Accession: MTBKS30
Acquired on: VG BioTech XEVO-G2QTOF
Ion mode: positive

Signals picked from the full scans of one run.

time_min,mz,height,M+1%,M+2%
1.61,202.140,1.6e2,-,-
1.61,294.193,4.1e2,-,-
1.61,206.010,2.5e2,-,-
1.61,256.128,2.2e2,-,-
1.61,210.933,1.2e2,-,-
1.61,251.139,3.2e2,-,-
1.61,256.957,1.8e2,-,-
1.61,118.943,1.6e2,-,-
1.61,277.035,1.2e2,-,-
1.61,132.137,1.2e2,-,-
1.64,205.949,1.2e2,-,-
1.65,113.964,2.8e2,-,-
1.65,106.992,1.9e2,-,-
1.65,143.038,1.4e2,-,-
1.65,160.104,4.1e2,-,-
1.65,102.013,1.7e2,-,-
1.65,102.055,1.5e2,-,-
1.66,165.055,2.2e2,-,-
1.66,159.967,1.5e2,-,-
1.66,176.091,1.5e2,-,-
1.66,145.050,1.3e2,-,-
1.66,130.007,4.6e2,-,-
1.66,186.956,4.5e2,-,-
1.66,241.151,3.6e2,-,-
1.66,159.963,2.5e2,-,-
1.66,186.073,1.5e2,-,-
1.67,228.012,1.7e2,-,-
1.67,277.031,1.6e2,-,-
1.67,184.983,1.3e2,-,-
1.67,111.008,1.5e2,-,-
1.67,215.141,1.2e2,-,-
1.68,186.950,2.7e2,-,-
1.68,206.149,1.4e2,-,-
1.68,136.076,1.4e2,-,-
1.69,165.052,2.2e2,-,-
1.69,210.928,1.5e2,-,-
1.69,147.076,1.5e2,-,-
1.69,110.007,1.5e2,-,-
1.69,211.961,1.2e2,-,-
1.69,138.093,2.3e2,-,-
1.69,189.037,1.7e2,-,-
1.69,130.008,3.7e2,-,-
1.69,182.985,1.8e2,-,-
1.69,291.950,1.6e2,-,-
1.69,202.145,1.5e2,-,-
1.69,163.941,1.3e2,-,-
1.69,96.958,1.2e2,-,-
1.70,190.069,5.5e2,-,-
1.70,130.004,2.4e2,-,-
1.70,202.142,1.9e2,-,-
1.70,96.961,1.9e2,-,-
1.70,113.100,1.4e2,-,-
1.70,332.137,5.0e2,-,-
1.70,242.067,1.2e2,-,-
1.70,157.014,2.1e2,-,-
1.71,131.050,1.5e2,-,-
1.71,116.073,1.4e2,-,-
1.71,143.036,1.2e2,-,-
1.71,146.165,3.4e2,-,-
1.72,139.003,1.9e2,-,-
1.72,186.070,1.3e2,-,-
1.73,148.060,4.5e2,-,-
1.73,172.060,4.2e2,-,-
1.73,158.116,2.1e2,-,-
1.74,277.069,4.2e2,-,-
1.74,84.045,1.8e2,-,-
1.74,205.033,1.8e2,-,-
1.74,186.077,1.3e2,-,-
1.75,227.136,2.1e2,-,-
1.75,132.136,1.4e2,-,-
1.75,123.045,1.4e2,-,-
1.76,145.047,3.6e2,-,-
1.76,376.197,3.3e2,-,-
1.76,113.965,2.2e2,-,-
1.76,101.022,1.7e2,-,-
1.76,201.043,1.6e2,-,-
1.76,183.081,1.6e2,-,-
1.76,147.048,1.4e2,-,-
1.76,157.051,1.3e2,-,-
1.80,136.074,4.1e2,-,-
1.80,242.135,3.1e2,-,-
1.80,200.053,2.0e2,-,-
1.80,206.015,1.5e2,-,-
1.81,93.069,4.4e2,-,-
1.81,170.045,4.0e2,-,-
1.81,142.049,1.7e2,-,-
1.81,221.090,1.7e2,-,-
1.82,174.125,4.2e2,-,-
1.82,242.139,3.0e2,-,-
1.82,142.122,2.5e2,-,-
1.82,421.220,1.7e2,-,-
1.82,522.216,1.3e2,-,-
1.84,329.125,3.1e2,-,-
1.84,416.189,2.7e2,-,-
1.84,230.153,2.1e2,-,-
1.84,374.144,1.9e2,-,-
1.84,201.040,1.5e2,-,-
1.85,251.139,5.0e2,-,-
1.85,130.087,1.9e2,-,-
1.85,390.210,1.7e2,-,-
1.85,434.205,1.6e2,-,-
1.85,460.215,1.5e2,-,-
1.85,278.126,1.3e2,-,-
1.86,484.220,4.7e2,16,-
1.86,415.206,4.6e2,-,-
1.86,167.070,4.0e2,-,-
1.86,268.103,3.8e2,-,-
1.87,141.957,4.5e2,-,-
1.87,146.058,3.3e2,-,-
1.87,268.108,1.6e2,-,-
1.88,212.090,3.6e2,-,-
1.88,111.019,1.3e2,-,-
1.89,133.108,2.0e2,-,-
1.89,306.096,1.7e2,-,-
1.90,152.056,3.7e2,-,-
1.90,306.150,1.9e2,-,-
1.90,143.034,1.8e2,-,-
1.90,130.010,1.6e2,-,-
1.90,127.045,1.3e2,-,-
1.93,230.160,2.2e2,-,-
1.93,202.949,1.8e2,-,-
1.93,269.150,1.5e2,-,-
1.93,276.149,1.4e2,-,-
1.94,186.077,4.0e2,-,-
1.94,171.992,2.3e2,-,-
1.94,181.049,5.1e2,-,-
1.95,322.151,2.8e2,-,-
1.95,200.164,5.6e2,-,-
1.95,169.976,2.7e2,-,-
1.95,139.035,2.6e2,-,-
1.95,263.159,1.6e2,-,-
1.95,176.036,1.4e2,-,-
1.96,139.039,3.2e2,-,-
1.96,160.097,2.2e2,-,-
1.96,514.225,2.1e2,-,-
1.96,307.051,1.8e2,-,-
1.96,263.165,1.5e2,-,-
1.96,96.961,1.5e2,-,-
1.96,156.966,1.4e2,-,-
1.97,146.058,5.0e2,-,-
1.97,178.086,3.0e2,-,-
1.97,251.137,2.0e2,-,-
1.97,130.007,2.0e2,-,-
1.97,98.984,1.8e2,-,-
1.97,122.070,1.8e2,-,-
1.97,198.091,1.3e2,-,-
1.97,306.037,4.9e2,-,-
1.97,137.060,2.7e2,-,-
1.97,123.043,2.5e2,-,-
1.97,227.140,1.7e2,-,-
1.97,298.182,1.7e2,-,-
1.97,271.134,1.7e2,-,-
1.97,292.083,1.5e2,-,-
1.97,271.123,1.5e2,-,-
1.97,97.027,1.3e2,-,-
1.98,415.098,4.8e2,-,-
1.98,302.083,4.3e2,-,-
1.98,325.142,3.1e2,-,-
1.98,253.128,2.7e2,-,-
1.98,364.048,2.2e2,-,-
1.98,85.027,1.7e2,-,-
1.98,129.103,1.6e2,-,-
1.98,422.116,1.5e2,-,-
1.99,158.115,3.2e2,-,-
1.99,258.147,3.0e2,-,-
1.99,198.080,2.4e2,-,-
1.99,160.095,2.3e2,-,-
1.99,298.188,1.4e2,-,-
1.99,349.095,1.2e2,-,-
1.99,146.062,3.1e2,-,-
1.99,125.062,2.4e2,-,-
1.99,422.108,2.3e2,-,-
1.99,182.981,2.0e2,-,-
1.99,153.131,1.2e2,-,-
2.00,259.074,3.8e2,-,-
2.00,123.046,2.5e2,-,-
2.00,302.090,5.3e2,-,-
2.00,165.054,3.0e2,-,-
2.00,429.083,1.6e2,-,-
2.00,294.155,1.4e2,-,-
2.01,166.086,3.9e2,-,-
2.01,199.987,2.1e2,-,-
2.01,125.065,2.0e2,-,-
2.01,151.036,1.9e2,-,-
2.01,240.125,1.7e2,-,-
2.01,143.035,1.5e2,-,-
2.01,140.034,1.4e2,-,-
2.01,150.057,3.0e2,-,-
2.01,254.161,2.8e2,-,-
2.01,171.993,2.6e2,-,-
2.01,138.087,2.3e2,-,-
2.01,130.047,1.4e2,-,-
2.02,169.096,1.9e2,-,-
2.02,286.090,1.9e2,-,-
2.02,222.101,1.6e2,-,-
2.03,232.097,2.5e2,-,-
2.03,169.978,2.0e2,-,-
2.03,259.081,2.0e2,-,-
2.03,185.092,1.8e2,-,-
2.03,181.095,1.4e2,-,-
2.03,113.965,1.4e2,-,-
2.03,219.052,1.3e2,-,-
2.04,195.065,4.0e2,-,-
2.04,605.239,2.9e2,-,-
2.04,144.102,2.6e2,-,-
2.04,286.097,2.2e2,-,-
2.04,111.020,1.7e2,-,-
2.04,85.065,1.3e2,-,-
2.04,306.107,3.6e2,-,-
2.04,249.124,3.3e2,-,-
2.04,371.143,3.0e2,-,-
2.04,166.084,2.3e2,-,-
2.04,305.080,1.4e2,-,-
2.04,192.065,1.4e2,-,-
2.04,111.043,1.4e2,-,-
2.04,476.216,1.2e2,-,-
2.04,481.246,1.2e2,-,-
2.05,319.050,3.7e2,-,-
2.05,351.100,3.3e2,-,-
2.05,188.090,2.9e2,-,-
2.05,351.113,2.3e2,-,-
2.05,209.091,2.1e2,-,-
2.05,310.181,1.7e2,-,-
2.05,353.131,1.6e2,-,-
2.05,216.086,1.4e2,-,-
2.05,195.109,1.2e2,-,-
2.05,145.049,5.5e2,-,-
2.05,318.044,3.4e2,-,-
2.05,150.050,2.9e2,-,-
2.05,85.028,2.8e2,-,-
2.05,163.062,2.5e2,-,-
2.05,98.983,2.0e2,-,-
2.05,258.092,1.4e2,-,-
2.05,305.090,1.3e2,-,-
2.08,127.038,3.5e2,-,-
2.08,258.099,3.4e2,-,-
2.08,454.648,1.9e2,46,-
2.08,190.069,1.3e2,-,-
2.08,148.058,1.3e2,-,-
2.08,113.057,1.2e2,-,-
2.09,233.981,4.6e2,-,-
2.09,476.128,2.3e2,-,-
2.09,170.081,1.6e2,-,-
2.10,168.062,2.3e2,-,-
2.10,167.068,1.9e2,-,-
2.10,401.147,1.7e2,-,-
2.10,227.088,1.6e2,-,-
2.10,200.094,3.1e2,-,-
2.10,121.062,2.5e2,-,-
2.10,109.029,2.5e2,-,-
2.10,125.062,2.2e2,-,-
2.10,882.264,1.5e2,-,-
2.10,131.070,1.5e2,-,-
2.10,120.079,1.4e2,-,-
2.11,181.051,5.4e2,-,-
2.11,128.957,1.4e2,-,-
2.12,209.044,3.9e2,-,-
2.12,153.052,2.8e2,-,-
2.12,202.949,2.7e2,-,-
2.12,286.139,2.6e2,-,-
2.12,386.139,1.3e2,-,-
2.12,167.071,2.6e2,-,-
2.12,352.229,2.5e2,-,-
2.12,603.230,2.1e2,-,-
2.12,113.061,1.5e2,-,-
2.13,190.050,3.3e2,-,-
2.13,153.056,2.3e2,-,-
2.13,352.236,4.1e2,-,-
2.13,140.044,1.5e2,-,-
2.13,232.099,1.2e2,-,-
2.14,335.072,3.8e2,-,-
2.14,467.053,3.6e2,-,-
2.14,426.029,3.2e2,-,-
2.14,195.064,2.4e2,-,-
2.15,169.049,4.7e2,-,-
2.15,249.124,2.7e2,-,-
2.15,111.042,2.1e2,-,-
2.15,148.063,1.9e2,-,-
2.15,153.129,1.6e2,-,-
2.15,154.995,1.5e2,-,-
2.15,388.126,1.4e2,-,-
2.15,478.136,1.3e2,-,-
2.15,460.216,5.6e2,-,-
2.15,190.106,5.3e2,-,-
2.15,313.093,2.5e2,-,-
2.15,798.122,2.4e2,-,-
2.15,137.022,1.7e2,-,-
2.15,127.037,1.3e2,-,-
2.16,356.102,4.7e2,-,-
2.16,88.111,4.2e2,-,-
2.16,489.205,3.0e2,-,-
2.16,409.058,2.4e2,-,-
2.16,121.063,2.1e2,-,-
2.17,141.052,1.7e2,-,-
2.17,385.109,1.4e2,-,-
2.17,189.065,1.3e2,-,-
2.17,321.093,4.6e2,-,-
2.17,259.131,3.8e2,-,-
2.17,144.102,2.6e2,-,-
2.17,350.091,2.3e2,-,-
2.17,799.136,2.1e2,-,-
2.17,426.015,1.9e2,-,-
2.17,313.084,1.7e2,-,-
2.17,309.099,1.5e2,-,-
2.17,127.072,1.4e2,-,-
2.18,139.038,4.3e2,-,-
2.18,413.184,2.5e2,-,-
2.18,796.111,2.3e2,-,-
2.18,154.048,1.5e2,-,-
2.19,146.164,3.0e2,-,-
2.19,309.202,2.1e2,-,-
2.19,147.067,1.7e2,-,-
2.19,161.022,1.6e2,-,-
2.19,149.025,1.3e2,-,-
2.20,259.128,5.6e2,-,-
2.20,413.195,5.5e2,-,-
2.20,249.127,4.1e2,-,-
2.20,156.101,3.5e2,-,-
2.20,157.048,2.3e2,-,-
2.20,443.169,1.8e2,-,-
2.20,129.054,1.7e2,-,-
2.20,181.055,1.5e2,-,-
2.20,401.141,1.4e2,-,-
2.23,232.099,2.5e2,-,-
2.23,327.106,1.3e2,-,-
2.23,338.123,1.2e2,-,-
2.24,138.055,5.2e2,-,-
2.24,167.069,3.7e2,-,-
2.24,157.050,3.4e2,-,-
2.24,128.951,3.1e2,-,-
2.24,171.991,2.9e2,-,-
2.24,558.124,2.7e2,-,-
2.24,111.045,1.4e2,-,-
2.25,181.048,3.8e2,-,-
2.25,147.062,2.7e2,-,-
2.25,153.056,1.9e2,-,-
2.26,135.043,2.9e2,-,-
2.26,606.231,1.7e2,-,-
2.26,143.038,1.4e2,-,-
2.26,203.050,1.3e2,-,-
2.28,149.059,4.2e2,-,-
2.28,192.064,3.8e2,-,-
2.28,171.027,3.5e2,-,-
2.28,117.055,1.6e2,-,-
2.28,202.951,1.6e2,-,-
2.28,538.200,1.5e2,-,-
2.29,138.091,5.7e2,-,-
2.29,131.049,3.7e2,-,-
2.29,362.150,1.2e2,-,-
2.30,302.109,1.8e2,-,-
2.30,182.118,1.7e2,-,-
2.30,279.093,1.2e2,-,-
2.31,158.004,4.5e2,-,-
2.31,186.955,3.4e2,-,-
2.31,469.146,2.3e2,-,-
2.31,151.076,1.3e2,-,-
2.31,130.007,2.5e2,-,-
2.31,165.055,2.5e2,-,-
2.31,153.137,1.7e2,-,-
2.33,135.066,4.1e2,-,-
2.33,301.614,2.4e2,-,-
2.33,190.142,2.2e2,-,-
2.33,199.990,1.9e2,-,-
2.33,514.107,1.7e2,-,-
2.33,153.126,1.7e2,-,-
2.33,171.031,1.7e2,-,-
2.33,307.094,1.5e2,-,-
2.34,601.200,3.8e2,23,-
2.34,169.976,2.7e2,-,-
2.34,113.963,2.0e2,-,-
2.34,181.079,1.4e2,-,-
2.36,182.082,3.5e2,-,-
2.36,277.600,2.5e2,-,-
2.36,601.211,2.4e2,-,-
2.36,195.068,2.3e2,-,-
2.36,356.157,1.9e2,-,-
2.36,722.185,1.8e2,-,-
2.36,214.084,1.6e2,-,-
2.36,153.090,1.3e2,-,-
2.37,355.148,5.4e2,-,-
2.37,279.113,3.5e2,-,-
2.37,158.115,2.4e2,-,-
2.37,556.211,2.3e2,-,-
2.37,202.950,2.2e2,-,-
2.37,384.126,1.8e2,-,-
2.37,247.095,1.3e2,-,-
2.38,111.019,2.3e2,-,-
2.38,427.168,1.9e2,-,-
2.38,131.066,1.2e2,-,-
2.38,331.080,4.4e2,-,-
2.38,384.113,4.2e2,-,-
2.38,619.246,2.7e2,-,-
2.38,217.099,1.8e2,-,-
2.38,483.207,1.5e2,-,-
2.39,169.047,5.0e2,-,-
2.39,113.059,3.0e2,-,-
2.39,171.062,1.9e2,-,-
2.39,355.102,1.7e2,-,-
2.40,171.995,2.2e2,-,-
2.40,556.197,1.3e2,-,-
